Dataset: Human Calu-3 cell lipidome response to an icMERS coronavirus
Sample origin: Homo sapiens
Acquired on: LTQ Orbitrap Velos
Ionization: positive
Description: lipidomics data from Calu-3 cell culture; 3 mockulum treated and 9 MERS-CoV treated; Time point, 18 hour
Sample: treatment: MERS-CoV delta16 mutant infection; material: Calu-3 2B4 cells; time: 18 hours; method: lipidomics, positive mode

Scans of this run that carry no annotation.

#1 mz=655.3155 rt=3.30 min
strong (>30%): 313.1202 369.1827 543.1909 599.2531
medium (5-30%): 128.9536 181.0263 276.9868 283.1092 487.1275 655.3075
weak (<5%): 175.0152 227.0465 231.0789 257.0577 261.0139 343.1354

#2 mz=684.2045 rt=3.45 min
strong (>30%): 221.0845 341.0179 355.0702 359.0287 429.0887
medium (5-30%): 147.0657 149.0450 207.0324 223.0640 225.0431 239.0951 266.9990 281.0513 285.0099 299.0620 400.9848 475.0024
weak (<5%): 418.9949

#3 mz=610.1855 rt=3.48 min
strong (>30%): 355.0704
medium (5-30%): 149.0450 221.0846 239.0953 266.9990 281.0515 285.0099 299.0622 400.9850 415.0365
weak (<5%): 147.0656 326.9666 344.9766 418.9948 489.0539

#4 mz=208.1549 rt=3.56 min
strong (>30%): 146.1405 150.0626 180.1740 190.1789
medium (5-30%): 54.9909 88.0896 103.0777 113.0476 117.1309 132.0415 138.9742 148.0573 152.0856 164.0073 167.0722 172.1501 176.0173 191.1592

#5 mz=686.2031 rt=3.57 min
strong (>30%): 149.0450 221.0848 225.0435 341.0179 342.0180 343.0160 355.0705 357.0678 359.0288 360.0287 361.0266 431.0872
medium (5-30%): 239.0953 285.0104 356.0696 402.9826 429.0878 430.0898

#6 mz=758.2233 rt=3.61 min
strong (>30%): 149.0451 221.0848 281.0518 299.0623 341.0186 355.0701 359.0293 415.0374
medium (5-30%): 147.0657 207.0337 225.0433 239.0954 267.0003 285.0093 326.9668 344.9772 429.0901 474.9998

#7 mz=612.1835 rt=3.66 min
strong (>30%): 221.0846 355.0705 356.0711 357.0678
medium (5-30%): 147.0659 149.0450 222.0857 223.0812 239.0947 266.9987 281.0525 283.0489 285.0097 287.0071 299.0627 301.0600 402.9827 417.0357

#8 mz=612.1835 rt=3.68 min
strong (>30%): 355.0349 356.1176 357.0694
medium (5-30%): 282.9887 373.1479 579.1999 595.1728
weak (<5%): 221.0364 223.0959 281.0280 282.0699 299.0784 371.1136 594.1141

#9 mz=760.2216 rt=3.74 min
strong (>30%): 281.0217 282.0605 282.9968 355.0522 429.0916 431.0858 503.1272 504.1940 505.1186
medium (5-30%): 299.1209 301.0115 341.0020 343.0475 357.0840 417.0601 430.1054 743.0050 745.7537

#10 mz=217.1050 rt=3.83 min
strong (>30%): 155.0404 173.0372 199.0314
medium (5-30%): 127.0743 128.9985 139.0052 158.0720 159.0785 172.1127
weak (<5%): 99.9091 121.1231 147.0895 156.0406 156.9172 171.0897 181.0414 189.0386 200.0946

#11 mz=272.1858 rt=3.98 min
strong (>30%): 272.1853
medium (5-30%): 96.9639 99.9079 178.0021 186.9117 257.1882

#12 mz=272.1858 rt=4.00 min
strong (>30%): 254.2693 255.1685
medium (5-30%): 89.9879 114.0834 123.1028 124.0770 139.0585 140.0693 157.1818 168.1140 168.9992 172.1562 197.1997 198.1564 214.0885 227.1078 240.2864 257.3224

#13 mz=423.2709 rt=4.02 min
strong (>30%): 347.1501 365.2126 405.3367 406.1931
medium (5-30%): 134.9996 141.0327 151.0799 156.8498 213.0333 215.2641 300.3148 323.3631 361.1723 363.3669 367.2284 377.1886 379.4041 381.2396

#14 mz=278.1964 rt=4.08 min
strong (>30%): 215.1126 261.0897
medium (5-30%): 129.0366 138.9057 174.0986 181.1525 192.1640 206.1135 217.0952 221.0788 233.1536 243.2430 260.2768 278.1991
weak (<5%): 122.9847 166.0767 213.9027 218.1165

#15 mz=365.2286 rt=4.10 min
strong (>30%): 174.1107 347.2255
medium (5-30%): 109.1055 156.0386 165.0894 167.0284 232.1754 265.2092 291.2371 302.2276 305.2404 307.2994 328.9936 331.2949 348.2813
weak (<5%): 262.2188 318.9869 350.2985

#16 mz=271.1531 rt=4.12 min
strong (>30%): 74.0176 156.0623 197.0446 225.0672 254.1393
medium (5-30%): 112.9700 136.9738 138.0604 138.9625 140.0744 153.0069 169.0699 170.9800 181.1335 183.0403 213.2370 235.1395 253.1334

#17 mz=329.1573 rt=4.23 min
strong (>30%): 197.0598 255.1046
medium (5-30%): 122.9309 136.9661 138.9767 181.0191 182.9983 195.0631 253.0978 269.1277 311.2660
weak (<5%): 138.0351 165.1123 211.2094 237.1109 239.0889 251.1133

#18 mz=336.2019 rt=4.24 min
strong (>30%): 204.1245
medium (5-30%): 136.0625 186.8385 248.7971 255.8400 272.9157 318.1760

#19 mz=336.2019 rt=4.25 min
strong (>30%): 115.1153 123.0507 204.2119 291.2211 318.2907 319.3319
medium (5-30%): 83.1058 97.9775 101.0743 172.1259 177.2011 185.1982 195.2075 254.0837 261.2740 263.2469 273.2713 301.2682

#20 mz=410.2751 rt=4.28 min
strong (>30%): 123.0279 295.2954 313.3522 347.1961 392.3111
medium (5-30%): 94.9834 97.0942 99.1128 101.0563 109.0473 135.1499 137.0769 141.0398 157.1065 171.1054 195.1447 329.2199 365.3218

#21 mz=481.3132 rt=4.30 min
strong (>30%): 405.2793 473.0147
medium (5-30%): 122.9645 137.0736 157.0664 215.1491 295.1871 351.2916 369.3289 387.2660 407.3767 423.3460 463.2959 471.8840
weak (<5%): 139.1251 181.1439 293.2067 425.2075

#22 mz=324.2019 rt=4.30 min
strong (>30%): 136.8210 181.0852 193.0841 243.2514 267.1201 307.1495 311.2085

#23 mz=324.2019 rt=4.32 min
strong (>30%): 193.0207 267.1396 306.1848 307.1888
medium (5-30%): 123.0753 139.9731 183.0754 237.1465 250.1472 251.1577 253.1791 268.1700 278.3330 279.2021 282.0936 289.1946 290.2414 308.2188

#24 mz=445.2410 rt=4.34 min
strong (>30%): 181.0514 195.0766 253.1369 313.1729 371.2589 385.3625 429.2458
medium (5-30%): 137.0505 183.0598 197.1682 237.1804 239.2083 255.1958 267.1839 311.2524 327.2780 387.3629 427.3387

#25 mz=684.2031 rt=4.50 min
strong (>30%): 221.0845 341.0178 355.0702 359.0287 429.0886
medium (5-30%): 147.0656 149.0449 207.0324 223.0641 225.0432 239.0951 266.9990 281.0516 285.0096 299.0622 400.9846 475.0038
weak (<5%): 418.9944

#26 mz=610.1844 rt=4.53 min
strong (>30%): 221.0846 355.0704
medium (5-30%): 149.0449 239.0954 266.9993 281.0514 285.0099 299.0621 400.9850 415.0371
weak (<5%): 147.0658 344.9761 418.9958

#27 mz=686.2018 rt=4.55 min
strong (>30%): 149.0450 221.0844 225.0435 341.0179 342.0180 343.0154 355.0701 356.0696 357.0681 359.0286 360.0291 361.0261 431.0876
medium (5-30%): 223.0803 281.0508 285.0098 402.9842 429.0876

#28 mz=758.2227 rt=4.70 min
strong (>30%): 149.0451 221.0845 281.0514 299.0619 341.0178 355.0705 359.0287 415.0372
medium (5-30%): 147.0657 167.0551 207.0325 225.0432 239.0955 285.0099 326.9672 344.9755 429.0877 475.0012

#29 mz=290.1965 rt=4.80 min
strong (>30%): 273.1852
medium (5-30%): 127.0762 128.9537 161.8076 170.1161 220.1709 248.2465 255.1752 272.1548 272.2068 280.9314
weak (<5%): 102.1111 277.9652

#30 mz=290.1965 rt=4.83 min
strong (>30%): 273.2071
medium (5-30%): 127.0929 169.1045 170.1471 171.0812 185.1341 209.2552 216.1390 226.9242 237.1935 245.2576 248.1758 255.2244 272.3120
weak (<5%): 167.0585 207.1306 231.2383 274.2721

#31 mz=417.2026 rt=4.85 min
strong (>30%): 329.1613 332.3087 372.1638 399.2355 400.3020 409.1817
medium (5-30%): 146.8440 197.0553 253.1715 285.1325 317.1754 325.0188 327.1891 343.2003 354.1691 361.1173 376.3759 382.2105

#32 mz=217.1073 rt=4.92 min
strong (>30%): 154.9750 161.0492 173.0350 175.0911 189.1050 199.0727 200.0733
medium (5-30%): 85.0042 111.0215 142.1301 159.1407 168.0822 175.9704 185.1593
weak (<5%): 157.9476 161.8961 173.8532 190.0559

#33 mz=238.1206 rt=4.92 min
strong (>30%): 156.1384 238.1205
medium (5-30%): 98.0962 180.0786

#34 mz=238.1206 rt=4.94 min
strong (>30%): 156.0463
medium (5-30%): 180.0204 220.0644 221.0504
weak (<5%): 203.1343

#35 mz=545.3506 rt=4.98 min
strong (>30%): 460.1667 471.5623 527.1827 528.3798 534.2886 537.1254
medium (5-30%): 353.2668 372.3728 395.2619 411.4240 413.3896 420.1596 425.3761 426.9554 485.3286 485.9433 521.8079 535.9136

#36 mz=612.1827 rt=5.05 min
strong (>30%): 149.0449 221.0843 223.0805 266.9994 281.0515 283.0486 285.0101 287.0070 355.0703 356.0714 357.0685 402.9835
medium (5-30%): 222.0852 239.0956 268.9962 286.0104 299.0621 301.0583

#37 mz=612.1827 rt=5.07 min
strong (>30%): 355.0247 356.0439 357.0510
medium (5-30%): 373.2317 579.0835
weak (<5%): 220.9657 223.0553 281.0736 282.0244 283.0750 357.9926 371.1286 417.0072 594.3707 595.2285

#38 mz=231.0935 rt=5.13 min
strong (>30%): 175.0648 203.1406 213.1357 231.0962
medium (5-30%): 115.0728 123.0804 159.1044 169.1286 171.2122 173.1303 185.1903 189.1481 214.1559
weak (<5%): 100.9895 109.0064 121.1155 153.1615 186.0850

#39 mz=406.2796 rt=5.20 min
strong (>30%): 304.1315 343.1895 361.1320
medium (5-30%): 123.0151 225.0348 305.1872 325.2097 360.2107 388.2411 389.2649
weak (<5%): 99.0472 111.0364 157.0655 207.0580 251.1198 309.3331 322.3695 397.8574

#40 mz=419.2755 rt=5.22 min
strong (>30%): 275.0849 374.2492
medium (5-30%): 100.1108 167.0895 175.0430 199.1664 269.2592 292.2574 299.2198 320.1928 334.2242 345.1907 349.2566 350.3802 363.2661 384.3482 401.3944 402.3145

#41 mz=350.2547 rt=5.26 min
strong (>30%): 292.2007
medium (5-30%): 129.0892 171.0321 265.3109 266.7329 274.8184

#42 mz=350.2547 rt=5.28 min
strong (>30%): 292.2988 332.3367 333.3018
medium (5-30%): 118.0659 208.0656 209.1034 218.2175 224.1109 251.1629 260.2071 276.2235 277.1183 281.3044 287.2934 288.1964 293.2227 303.2813 318.3174

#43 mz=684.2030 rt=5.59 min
strong (>30%): 221.0847 341.0181 355.0705 359.0291 429.0889
medium (5-30%): 147.0658 149.0451 207.0327 223.0642 225.0433 239.0955 266.9996 281.0514 285.0102 299.0620 400.9849 475.0044
weak (<5%): 167.0556

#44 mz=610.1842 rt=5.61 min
strong (>30%): 221.0847 355.0706
medium (5-30%): 149.0451 239.0954 266.9993 281.0516 285.0102 299.0622 400.9853 415.0373
weak (<5%): 147.0656 225.0430 326.9659 344.9771 418.9967

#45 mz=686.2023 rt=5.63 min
strong (>30%): 149.0450 221.0848 225.0434 341.0176 342.0184 343.0158 355.0701 356.0700 357.0681 359.0288 360.0294 361.0263 431.0867
medium (5-30%): 207.0328 239.0948 285.0107 402.9817 429.0891

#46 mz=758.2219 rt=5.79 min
strong (>30%): 149.0448 221.0842 281.0512 299.0619 341.0175 359.0286
medium (5-30%): 147.0656 167.0561 207.0318 225.0432 239.0950 266.9986 285.0101 324.9850 326.9662 344.9774 355.0688 415.0374

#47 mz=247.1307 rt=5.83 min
strong (>30%): 219.2734 229.1228
medium (5-30%): 121.1147 124.1265 125.0177 135.1026 149.1017 151.1057 173.1822 187.1247 189.1660 191.0477 201.1622 203.2148 205.1297 211.2164 230.1056
weak (<5%): 109.0958

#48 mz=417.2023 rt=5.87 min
strong (>30%): 357.2569 372.1524 381.2085 399.3304
medium (5-30%): 195.8250 206.2297 210.9710 249.0186 303.1041 329.2029 332.1529 333.0620 335.1572 359.3858 361.1860 371.2384 385.8122 409.3526

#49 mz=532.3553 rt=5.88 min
strong (>30%): 375.1724 431.2348 487.2974
medium (5-30%): 532.3568
weak (<5%): 319.1099

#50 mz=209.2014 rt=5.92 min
strong (>30%): 122.9984 148.9680 191.0847
medium (5-30%): 135.0087 151.0673 163.1458
weak (<5%): 113.0387 133.0677 137.0597 153.0660 165.1063 167.1442 173.1469 181.0602 192.0244

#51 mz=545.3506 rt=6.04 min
strong (>30%): 237.2010 295.2385 339.2890 353.2749 369.1982 383.1948 411.3398 425.3298 429.3205 460.1306 485.3001 487.2993 527.3619 528.3206 545.3464
medium (5-30%): 255.0068 482.4475 509.0402

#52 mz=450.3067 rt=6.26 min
strong (>30%): 392.2219 394.0517
medium (5-30%): 391.4224 393.0656 395.1143 432.3151 433.2743
weak (<5%): 197.0226 292.2264 296.9565 347.2799 351.2695 371.3158 385.2447 387.3167 390.2836 405.4019 420.1417

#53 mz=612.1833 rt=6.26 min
strong (>30%): 355.0706 357.0679
medium (5-30%): 149.0451 221.0844 222.0858 223.0807 239.0954 266.9995 268.9960 281.0516 283.0490 285.0103 287.0063 299.0626 301.0599 356.0709 402.9826 417.0354

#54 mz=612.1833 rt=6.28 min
strong (>30%): 355.0558 356.0409 357.0620
medium (5-30%): 579.1478 595.3546
weak (<5%): 269.0197 281.0931 283.0763 371.1722 373.1231 594.6273

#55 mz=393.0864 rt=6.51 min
strong (>30%): 293.2055 337.0240 348.2284 393.0868
medium (5-30%): 292.2026
weak (<5%): 151.0154 163.0158 239.0468

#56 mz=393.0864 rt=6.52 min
strong (>30%): 292.1751 293.1821 337.0175 348.2472
weak (<5%): 338.0814 375.3184

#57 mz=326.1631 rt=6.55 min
strong (>30%): 219.0246 243.0318 251.0672 308.1976 309.2301
medium (5-30%): 174.9087 202.0681 244.0607 252.0820 253.2329 263.1926 267.2043 268.2439 280.0490 281.2456 290.2538 298.1918 311.1511

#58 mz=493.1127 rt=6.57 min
strong (>30%): 392.3009 393.2591 475.3679 476.4138
medium (5-30%): 135.0925 259.1209 279.2762 292.2093 293.2534 317.3558 322.3579 386.2881 388.4674 406.3186 433.3767 448.4400 449.2334 474.7525

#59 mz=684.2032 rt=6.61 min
strong (>30%): 221.0846 341.0179 355.0704 359.0289 429.0889
medium (5-30%): 147.0656 149.0449 207.0326 223.0641 225.0433 239.0953 266.9989 281.0515 285.0098 299.0621 400.9849 475.0027
weak (<5%): 418.9957

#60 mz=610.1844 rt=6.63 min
strong (>30%): 221.0845 355.0702
medium (5-30%): 149.0450 239.0951 266.9994 281.0512 285.0099 299.0620 400.9848 415.0367
weak (<5%): 147.0658 225.0433 326.9674 344.9758 418.9957 489.0544

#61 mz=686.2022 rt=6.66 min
strong (>30%): 149.0450 221.0844 225.0432 341.0178 342.0182 343.0156 355.0710 356.0703 357.0673 359.0289 360.0291 361.0260 431.0869
medium (5-30%): 222.0851 223.0794 239.0952 285.0098 429.0881

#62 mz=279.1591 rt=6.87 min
strong (>30%): 205.0699 261.2026
medium (5-30%): 109.0497 123.1055 137.0909 149.0986 165.1742 179.1550 195.2506 219.1713 221.1395 223.1579 233.2742 237.2324 243.2538 244.2973 251.2020 262.2452

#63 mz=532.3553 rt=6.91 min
strong (>30%): 375.1722 431.2346 487.2974
medium (5-30%): 532.3544
weak (<5%): 319.1096

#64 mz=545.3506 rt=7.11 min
strong (>30%): 295.1833 327.3649 376.4119 429.4018 471.4412 485.0640 487.3696 517.5904 527.2902 528.2297
medium (5-30%): 255.1936 311.2436 353.2637 371.3339 425.2758 460.9342 509.2721 519.4443

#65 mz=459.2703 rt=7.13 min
strong (>30%): 403.3119 441.1938 442.0952
medium (5-30%): 255.1972 269.2861 287.1547 302.2090 310.2281 311.1475 339.2583 373.2829 375.3318 383.2240 385.3070 423.3691 427.2635 432.2903 450.6765

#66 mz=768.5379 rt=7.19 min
strong (>30%): 219.0679 395.2710 399.8783 463.2683 465.1978 485.2036 665.9721 670.6053 680.9695 683.0472 696.6413 725.0662 726.7079 750.2995
medium (5-30%): 368.2740 705.0723 706.0460 746.2145

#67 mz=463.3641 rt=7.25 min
strong (>30%): 376.2576
medium (5-30%): 445.2516 446.1732
weak (<5%): 405.3192

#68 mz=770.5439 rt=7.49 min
strong (>30%): 328.3327 394.3445 408.4587 466.3760 487.3385 488.5914 518.3801 598.3482 672.6165 673.2769 683.6884 685.5818 696.4846 709.4672 711.7493 726.7167 744.7263 759.2870

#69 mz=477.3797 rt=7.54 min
strong (>30%): 102.0407 376.3351
medium (5-30%): 377.2995 378.2743
weak (<5%): 419.3383 459.3711 460.3392

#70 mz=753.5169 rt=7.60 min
strong (>30%): 376.2596 377.2629 378.2655
weak (<5%): 98.9248 103.9608 303.8718 310.8789 314.2177 379.8649 451.2654 516.0516

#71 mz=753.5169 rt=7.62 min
strong (>30%): 376.3101 377.2737 378.2848

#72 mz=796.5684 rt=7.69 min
strong (>30%): 361.2493 398.3249 399.3845 421.4201 455.0342 485.2683 589.6862 605.5034 607.1348 695.3973 698.6270 711.4498 737.6907 754.0438 767.0408 778.3544 779.3899 787.1488

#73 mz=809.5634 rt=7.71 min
strong (>30%): 434.3572 503.1519 505.3535 603.7906 624.4971 625.6453 681.5905 711.6527 712.8607 722.6332 723.8663 749.4955 766.4528 792.6380
medium (5-30%): 422.8097 655.9254 725.3945 727.3758

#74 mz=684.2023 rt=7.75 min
strong (>30%): 221.0845 341.0179 355.0703 359.0288 429.0887
medium (5-30%): 147.0659 149.0450 207.0326 223.0634 225.0432 239.0952 266.9991 281.0515 285.0099 299.0619 400.9846 475.0048
weak (<5%): 418.9969
